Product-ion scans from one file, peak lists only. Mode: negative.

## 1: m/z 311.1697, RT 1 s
76.112 / 1,
94.975 / 1,
146.854 / 1,
168.989 / 1,
311.169 / 100

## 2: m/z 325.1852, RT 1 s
61.992 / 1,
108.942 / 2,
113.894 / 1,
115.934 / 1,
202.043 / 1,
325.184 / 100

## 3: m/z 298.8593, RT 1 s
278.840 / 100

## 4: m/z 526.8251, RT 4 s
294.849 / 20,
312.860 / 100,
330.870 / 45

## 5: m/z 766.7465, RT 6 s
74.894 / 17,
78.959 / 16,
87.015 / 17,
194.946 / 29,
202.174 / 19,
295.839 / 21,
328.765 / 21,
402.447 / 19,
436.789 / 100,
454.803 / 26,
472.812 / 34,
540.697 / 21,
761.008 / 26

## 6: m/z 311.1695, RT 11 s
92.943 / 1,
95.865 / 1,
97.034 / 1,
183.011 / 1,
216.010 / 1,
236.903 / 1,
275.137 / 1,
311.169 / 100

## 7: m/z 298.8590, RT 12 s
76.029 / 73,
79.027 / 73,
92.013 / 74,
252.837 / 75,
298.859 / 100

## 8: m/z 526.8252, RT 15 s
276.838 / 3,
294.850 / 20,
312.860 / 100,
330.872 / 42

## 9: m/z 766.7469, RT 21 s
91.102 / 19,
96.970 / 47,
158.924 / 23,
407.414 / 22,
436.789 / 89,
454.799 / 27,
472.813 / 100,
757.001 / 23

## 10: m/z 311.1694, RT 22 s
52.922 / 1,
75.006 / 1,
87.041 / 1,
168.989 / 1,
311.169 / 100

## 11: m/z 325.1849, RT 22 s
87.258 / 1,
193.791 / 1,
325.184 / 100

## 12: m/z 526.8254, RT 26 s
175.910 / 3,
272.969 / 3,
281.187 / 3,
294.849 / 16,
312.860 / 100,
330.871 / 46,
336.710 / 3,
356.253 / 3

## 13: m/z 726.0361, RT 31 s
78.959 / 6,
96.970 / 3,
198.919 / 11,
216.928 / 4,
240.928 / 13,
282.039 / 5,
300.049 / 9,
312.948 / 5,
384.984 / 3,
401.999 / 30,
406.965 / 3,
424.977 / 21,
444.007 / 9,
585.053 / 14,
606.073 / 12,
628.058 / 100,
629.063 / 4

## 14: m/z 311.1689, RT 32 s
183.012 / 3,
311.169 / 100

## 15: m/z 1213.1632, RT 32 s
158.925 / 7,
272.956 / 11,
282.039 / 16,
300.048 / 3,
323.029 / 6,
362.005 / 7,
384.984 / 31,
402.997 / 13,
606.075 / 100

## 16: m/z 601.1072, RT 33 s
72.022 / 5,
78.959 / 41,
90.936 / 5,
187.098 / 7,
247.858 / 6,
300.050 / 100,
358.156 / 7

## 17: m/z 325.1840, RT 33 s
52.955 / 1,
87.008 / 1,
168.028 / 1,
183.012 / 2,
325.184 / 100

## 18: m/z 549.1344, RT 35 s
70.007 / 53,
73.358 / 63,
78.388 / 63,
83.337 / 58,
92.928 / 100,
102.235 / 57,
195.486 / 68,
202.391 / 73,
294.229 / 65

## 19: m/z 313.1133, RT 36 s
92.928 / 74,
102.957 / 81,
145.062 / 13,
160.915 / 3,
176.910 / 100,
186.940 / 14,
210.039 / 10,
244.898 / 70,
246.098 / 12

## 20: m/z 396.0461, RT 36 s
128.037 / 8,
160.007 / 15,
167.044 / 7,
181.060 / 4,
181.989 / 24,
199.016 / 12,
207.039 / 6,
238.081 / 8,
250.081 / 7,
253.027 / 6,
294.071 / 13,
304.053 / 41,
316.053 / 10,
328.059 / 100,
329.061 / 3,
350.041 / 82

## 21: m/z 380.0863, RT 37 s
92.928 / 34,
102.957 / 42,
112.986 / 12,
168.028 / 6,
176.009 / 10,
176.910 / 34,
186.939 / 6,
225.987 / 4,
227.984 / 12,
244.898 / 100

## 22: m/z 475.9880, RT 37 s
92.928 / 4,
102.957 / 51,
103.961 / 4,
104.954 / 30,
112.986 / 30,
170.944 / 4,
172.023 / 3,
181.990 / 5,
186.939 / 15,
214.049 / 4,
238.933 / 4,
254.927 / 22,
304.052 / 25,
316.052 / 13,
350.041 / 100,
372.022 / 4,
408.000 / 49

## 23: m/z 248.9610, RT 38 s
112.986 / 100

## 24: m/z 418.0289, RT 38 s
112.986 / 15,
128.035 / 5,
160.007 / 12,
181.989 / 19,
199.016 / 11,
214.049 / 8,
304.053 / 37,
316.052 / 13,
350.041 / 100,
351.042 / 3

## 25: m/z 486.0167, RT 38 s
112.986 / 47,
113.989 / 4,
180.973 / 4,
181.990 / 10,
214.049 / 4,
266.879 / 5,
304.054 / 17,
316.052 / 4,
334.868 / 12,
350.041 / 100,
372.023 / 12,
418.028 / 13

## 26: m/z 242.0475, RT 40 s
78.959 / 5,
89.024 / 10,
100.968 / 20,
131.047 / 5,
132.086 / 4,
152.996 / 4,
168.028 / 12,
168.043 / 9,
174.059 / 100,
174.109 / 7,
175.062 / 3,
225.150 / 5,
242.048 / 10

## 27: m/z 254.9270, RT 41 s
78.959 / 29,
102.957 / 11,
112.986 / 8,
186.939 / 100

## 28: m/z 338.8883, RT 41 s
59.013 / 34,
135.066 / 7,
147.067 / 3,
177.077 / 7,
186.939 / 9,
203.108 / 9,
221.118 / 100

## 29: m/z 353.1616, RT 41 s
78.959 / 4,
87.872 / 2,
96.970 / 9,
191.108 / 3,
198.917 / 4,
206.757 / 2,
217.087 / 31,
235.096 / 3,
235.134 / 3,
289.897 / 2,
353.161 / 100

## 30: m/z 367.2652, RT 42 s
75.084 / 10,
119.080 / 11,
151.016 / 10,
180.813 / 10,
250.915 / 12,
367.264 / 100

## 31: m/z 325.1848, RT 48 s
75.144 / 2,
91.145 / 2,
103.670 / 2,
115.336 / 2,
164.123 / 2,
184.596 / 2,
318.160 / 2,
325.184 / 100

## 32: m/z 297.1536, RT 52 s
78.959 / 2,
88.058 / 2,
176.936 / 15,
297.153 / 100

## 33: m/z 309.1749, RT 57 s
79.060 / 1,
96.960 / 11,
112.076 / 1,
262.757 / 1,
309.174 / 100

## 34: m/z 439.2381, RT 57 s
96.960 / 11,
96.969 / 8,
98.931 / 2,
118.956 / 2,
158.849 / 2,
195.182 / 2,
439.237 / 100

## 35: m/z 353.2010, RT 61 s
78.959 / 2,
84.997 / 1,
88.946 / 1,
96.960 / 9,
96.970 / 7,
198.918 / 8,
216.929 / 3,
230.888 / 1,
268.940 / 1,
276.904 / 1,
316.836 / 1,
353.201 / 100

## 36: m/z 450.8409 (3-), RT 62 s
96.969 / 32,
137.600 / 6,
172.811 / 6,
198.918 / 67,
216.928 / 100,
316.840 / 71,
334.851 / 96,
352.860 / 28,
353.200 / 50,
396.798 / 21,
414.806 / 8,
669.315 / 6,
709.594 / 6,
912.353 / 6,
1004.873 / 7

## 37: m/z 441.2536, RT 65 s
96.960 / 6,
218.258 / 1,
241.051 / 1,
350.917 / 1,
404.886 / 1,
441.253 / 100

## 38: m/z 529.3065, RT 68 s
96.960 / 4,
146.955 / 2,
518.805 / 2,
529.306 / 100

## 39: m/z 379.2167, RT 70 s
53.641 / 3,
57.696 / 3,
75.167 / 3,
76.127 / 3,
78.262 / 3,
85.748 / 3,
91.324 / 4,
96.960 / 6,
100.793 / 3,
134.528 / 3,
152.532 / 3,
197.715 / 4,
203.366 / 4,
204.670 / 4,
216.569 / 3,
379.216 / 100

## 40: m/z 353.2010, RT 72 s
78.959 / 5,
84.942 / 3,
85.082 / 3,
96.960 / 11,
96.970 / 30,
103.976 / 4,
198.918 / 26,
216.928 / 17,
316.837 / 4,
353.201 / 100

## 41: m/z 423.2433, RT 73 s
96.960 / 6,
325.184 / 88,
325.966 / 3,
326.188 / 10,
423.242 / 100

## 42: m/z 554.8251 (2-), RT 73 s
78.959 / 9,
91.323 / 17,
198.917 / 11,
216.929 / 44,
263.819 / 8,
300.867 / 19,
318.878 / 40,
402.814 / 85,
420.825 / 100,
438.835 / 47,
456.849 / 12,
461.275 / 12,
967.740 / 9

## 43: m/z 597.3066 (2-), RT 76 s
89.568 / 5,
93.233 / 6,
147.874 / 5,
149.998 / 6,
152.996 / 57,
173.016 / 6,
190.088 / 5,
222.698 / 6,
223.000 / 8,
241.012 / 13,
248.848 / 6,
281.248 / 59,
304.184 / 6,
315.048 / 25,
407.984 / 7,
597.307 / 100

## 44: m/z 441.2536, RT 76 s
68.824 / 6,
83.840 / 5,
91.324 / 11,
109.879 / 5,
327.575 / 6,
380.765 / 6,
441.254 / 100

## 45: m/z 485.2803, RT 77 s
57.658 / 7,
62.738 / 6,
89.286 / 6,
92.567 / 7,
93.608 / 7,
99.658 / 8,
103.612 / 7,
112.591 / 8,
131.772 / 8,
162.695 / 10,
176.160 / 8,
310.832 / 9,
485.277 / 100

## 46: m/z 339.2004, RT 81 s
55.058 / 2,
62.974 / 2,
77.972 / 2,
135.071 / 3,
165.110 / 3,
339.200 / 100

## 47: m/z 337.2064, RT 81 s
78.959 / 11,
96.960 / 7,
96.970 / 28,
180.908 / 2,
198.918 / 25,
209.757 / 1,
216.929 / 15,
282.856 / 2,
300.867 / 16,
318.877 / 2,
335.297 / 1,
337.206 / 100

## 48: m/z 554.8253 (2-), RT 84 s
91.316 / 16,
94.152 / 7,
96.969 / 10,
136.064 / 7,
140.148 / 7,
143.641 / 7,
198.918 / 14,
216.928 / 43,
246.369 / 8,
300.867 / 17,
318.878 / 15,
322.847 / 10,
341.191 / 7,
402.812 / 68,
420.825 / 100,
438.833 / 45,
456.845 / 17,
520.570 / 8,
784.056 / 8,
789.559 / 9,
906.155 / 9,
1035.501 / 9

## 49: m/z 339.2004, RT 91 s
78.959 / 1,
79.056 / 1,
173.818 / 2,
183.013 / 2,
184.076 / 2,
339.200 / 100

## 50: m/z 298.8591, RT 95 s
70.731 / 75,
71.874 / 100,
89.781 / 99,
142.799 / 77,
219.500 / 86,
283.849 / 83,
292.769 / 86

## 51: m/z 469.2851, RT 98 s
58.977 / 1,
96.960 / 8,
352.814 / 1,
469.284 / 100

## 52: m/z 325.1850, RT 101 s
50.951 / 1,
57.084 / 1,
94.950 / 1,
203.968 / 1,
291.695 / 1,
307.916 / 1,
325.185 / 100

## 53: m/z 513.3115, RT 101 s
54.021 / 2,
67.044 / 2,
96.960 / 8,
203.015 / 2,
298.860 / 4,
316.870 / 8,
513.310 / 100

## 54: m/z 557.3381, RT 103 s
59.928 / 3,
64.036 / 2,
88.982 / 3,
89.988 / 3,
124.910 / 3,
273.291 / 3,
302.000 / 3,
557.338 / 100

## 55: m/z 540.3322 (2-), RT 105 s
224.069 / 8,
255.233 / 100,
480.309 / 60,
481.315 / 4

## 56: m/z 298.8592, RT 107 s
50.848 / 100,
65.975 / 97,
75.276 / 96,
76.522 / 92,
78.274 / 93,
84.757 / 94

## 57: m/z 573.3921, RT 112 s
224.069 / 10,
288.293 / 100,
463.028 / 3,
513.370 / 45,
527.285 / 3

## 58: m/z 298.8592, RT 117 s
60.061 / 79,
78.959 / 100,
90.883 / 92,
145.132 / 100,
152.043 / 99

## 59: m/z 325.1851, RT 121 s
89.730 / 1,
102.672 / 1,
128.083 / 1,
183.012 / 2,
185.756 / 1,
325.185 / 100

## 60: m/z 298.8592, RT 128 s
57.710 / 98,
60.871 / 76,
61.506 / 68,
62.521 / 70,
111.315 / 87,
113.714 / 93,
120.483 / 87,
173.232 / 80,
269.545 / 100

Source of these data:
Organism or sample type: Homo sapiens
Mass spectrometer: Thermo Q Exactive Orbitrap
Study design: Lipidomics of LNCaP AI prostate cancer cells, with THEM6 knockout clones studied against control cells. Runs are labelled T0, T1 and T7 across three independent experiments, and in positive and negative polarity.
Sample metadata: material: LNCaP AI cells; extract: butanol-methanol (1:1); method: negative polarity, reversed-phase C18; strain: LNCaP AI; chromatography: Reversed phase; Acquity CSH C18 (100 x 2.1mm, 1.7um)
Data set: THEM6-mediated lipid remodelling sustains stress resistance in cancer
